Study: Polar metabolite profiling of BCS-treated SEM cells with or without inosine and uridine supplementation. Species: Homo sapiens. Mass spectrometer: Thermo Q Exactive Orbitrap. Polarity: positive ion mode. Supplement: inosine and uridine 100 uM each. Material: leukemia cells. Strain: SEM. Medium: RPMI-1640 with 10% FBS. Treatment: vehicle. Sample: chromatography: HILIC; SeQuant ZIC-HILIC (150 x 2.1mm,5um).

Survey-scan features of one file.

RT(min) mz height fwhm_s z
8.51 184.087 1.1e6 19 -
8.51 148.070 7.7e5 15 -
8.58 106.050 3.6e6 6 -
8.58 216.063 2.4e6 14 -
8.60 76.039 1.5e6 14 -
8.62 184.058 8.3e5 21 -
8.64 131.054 4.3e6 8 -
8.66 106.050 4.5e6 3 1
8.66 110.057 1.1e6 15 -
8.68 688.134 2.4e6 17 1
8.72 505.069 5.1e7 17 1
8.72 399.144 4.0e6 24 1
8.72 106.050 3.5e6 10 -
8.72 162.076 1.8e6 30 1
8.74 508.073 1.2e7 16 1
8.74 263.087 3.9e6 18 1
8.74 134.045 2.7e6 8 -
8.74 306.075 2.2e6 16 1
8.76 527.052 2.1e6 18 1
8.76 159.076 2.0e6 18 1
8.76 184.009 9.3e5 13 -
8.77 176.103 2.2e6 16 -
8.77 98.984 8.0e5 5 -
8.79 184.066 1.7e6 35 -
8.81 134.045 2.9e6 14 -
8.81 185.071 9.2e5 36 -
8.83 139.055 1.3e6 22 -
8.83 173.021 8.3e5 15 -
8.83 410.073 7.4e5 29 1
8.85 419.081 1.3e6 18 1
8.85 437.092 8.2e5 32 1
8.85 98.984 7.7e5 5 -
8.89 459.074 1.1e6 16 1
8.89 383.038 7.8e5 13 -
8.91 301.053 8.2e5 17 -
8.95 102.055 4.4e6 8 -
8.95 104.107 2.7e6 41 1
8.95 250.092 1.3e6 20 -
9.00 245.113 8.6e5 15 1
9.00 138.055 8.2e5 6 -
9.02 262.050 6.4e6 43 -
9.08 428.036 2.5e6 24 1
9.12 608.089 6.9e6 15 1
9.12 171.149 1.7e6 482 -
9.12 138.055 1.4e6 16 1
9.12 630.070 1.3e6 17 1
9.14 204.087 3.7e6 16 -
9.14 144.066 7.5e5 15 -
9.20 166.071 1.9e7 20 1
9.22 184.140 7.6e5 17 -
9.24 191.066 7.2e5 27 -
9.27 365.105 1.5e6 22 1
9.29 293.097 1.2e7 17 1
9.29 120.066 1.4e6 29 -
9.29 231.097 1.1e6 17 -
9.31 210.061 8.9e6 18 1
9.31 192.050 7.8e6 20 1
9.31 233.027 6.8e6 16 -
9.31 360.113 1.5e6 25 1
9.31 275.087 1.2e6 21 -
9.33 174.040 2.8e6 28 1
9.33 338.341 2.2e6 211 -
9.37 365.068 2.9e6 28 1
9.39 249.045 1.6e6 19 -
9.39 248.076 8.3e5 14 1
9.41 120.066 1.4e6 34 -
9.41 337.087 9.5e5 15 1
9.43 278.087 8.0e5 28 -
9.49 363.053 1.1e6 39 1
9.53 231.011 6.2e6 15 1
9.54 263.123 2.1e6 17 1
9.60 230.066 1.0e6 51 1
9.82 203.053 1.8e6 9 1
9.82 232.043 9.6e5 49 1
9.82 317.047 7.3e5 16 1
9.86 165.087 1.2e7 5 -
9.86 166.071 6.7e6 5 1
9.86 278.087 5.0e6 5 -
9.86 321.092 3.3e6 5 -
9.86 130.159 3.2e6 130 -
9.86 231.097 3.1e6 7 -
9.86 289.054 2.1e6 5 1
9.86 226.180 2.1e6 231 1
9.86 131.118 1.6e6 69 1
9.86 428.083 1.6e6 6 -
9.86 232.081 1.6e6 5 -
9.86 296.097 1.4e6 5 -
9.86 244.191 1.4e6 180 -
9.86 260.076 1.4e6 5 -
9.86 461.358 1.4e6 7 1
9.86 322.076 1.3e6 5 -
9.86 275.087 1.3e6 5 -
9.86 324.092 1.2e6 5 -
9.86 257.076 1.2e6 6 -
9.86 354.336 1.0e6 5 -
9.86 250.092 1.0e6 5 -
9.86 100.112 9.6e5 119 -
9.86 184.067 9.4e5 5 -
9.86 158.154 8.6e5 133 -
9.93 347.058 1.9e6 28 1
9.99 261.071 7.3e5 16 1
10.03 342.103 1.4e6 17 1
10.07 447.018 8.7e5 17 1
10.09 231.011 6.7e6 54 1
10.09 442.063 1.7e6 17 1
10.09 136.062 9.6e5 8 -
10.11 405.009 3.0e6 15 1
10.11 210.061 1.5e6 16 1
10.13 584.089 2.1e6 13 1
10.13 422.035 1.1e6 16 -
10.17 226.056 5.2e6 20 1
10.19 212.095 1.1e7 195 -
10.21 136.062 1.6e6 21 1
10.21 291.129 9.3e5 14 1
10.23 737.994 2.0e6 19 1
10.24 508.003 1.0e7 22 1
10.24 529.971 3.5e6 23 1
10.26 570.999 1.8e6 23 1
10.26 213.098 8.4e5 184 -
10.34 382.078 1.3e6 25 1
10.52 365.069 9.1e5 15 -
10.54 277.103 1.6e6 13 1
10.60 305.098 3.2e6 14 1
10.60 327.079 2.4e6 14 1
10.65 242.642 8.5e5 19 -
10.69 246.985 9.2e5 56 -
10.69 181.008 7.5e5 36 -
10.83 147.076 2.6e6 5 -
10.83 185.092 1.2e6 5 -
10.83 132.066 1.0e6 5 -
10.83 258.110 9.8e5 5 -
11.03 262.050 2.1e6 82 -
11.03 247.056 8.9e5 17 1
11.23 428.084 8.3e5 19 1
11.29 201.040 1.1e6 17 1
11.41 506.944 1.5e6 19 1
11.41 384.077 8.6e5 18 1
11.43 484.976 3.0e6 20 1
11.43 502.003 2.1e6 20 1
11.43 547.972 1.2e6 21 1
11.45 215.016 7.6e5 19 1
11.82 483.992 1.3e6 24 1
11.96 402.087 7.1e5 15 1
12.06 165.088 3.0e6 31 -
12.14 165.088 3.3e6 8 -
12.32 165.088 3.5e6 7 -
12.34 116.071 9.2e5 25 1
12.36 133.097 1.4e6 24 1
12.48 171.149 1.4e6 36 -
12.66 366.066 1.0e6 18 1
12.84 165.088 3.7e6 25 -
12.86 156.077 2.9e6 134 1
13.12 344.058 8.1e6 13 1
13.12 322.076 6.5e6 13 1
13.12 360.032 1.4e6 14 1
13.43 165.088 3.9e6 17 -
13.45 137.103 1.6e6 22 -
13.45 147.113 9.5e5 21 1
13.45 130.086 8.8e5 23 1
13.47 155.127 3.1e6 19 -
13.47 171.149 1.4e6 15 -
13.55 171.149 1.3e6 11 -
13.57 165.088 3.8e6 34 -
13.91 171.149 1.5e6 16 -
14.01 175.119 5.4e7 26 1
14.03 176.116 7.4e5 32 -
14.11 185.127 1.9e7 31 -
14.11 184.124 7.9e5 30 -
14.15 171.149 1.5e6 12 -
14.64 156.077 1.8e6 137 -
14.92 171.149 1.3e6 23 -
15.31 165.088 1.9e6 9 -
15.33 171.149 1.3e6 9 -
15.41 171.149 1.3e6 5 -
15.47 171.149 1.4e6 7 -
15.82 165.088 1.6e6 9 -
15.88 165.088 1.6e6 51 -
15.90 171.149 1.4e6 26 -
16.14 171.149 1.4e6 11 -
16.20 171.149 1.4e6 11 -
16.49 171.149 1.4e6 28 -
16.90 165.087 1.6e6 34 -
17.14 171.149 1.3e6 6 -
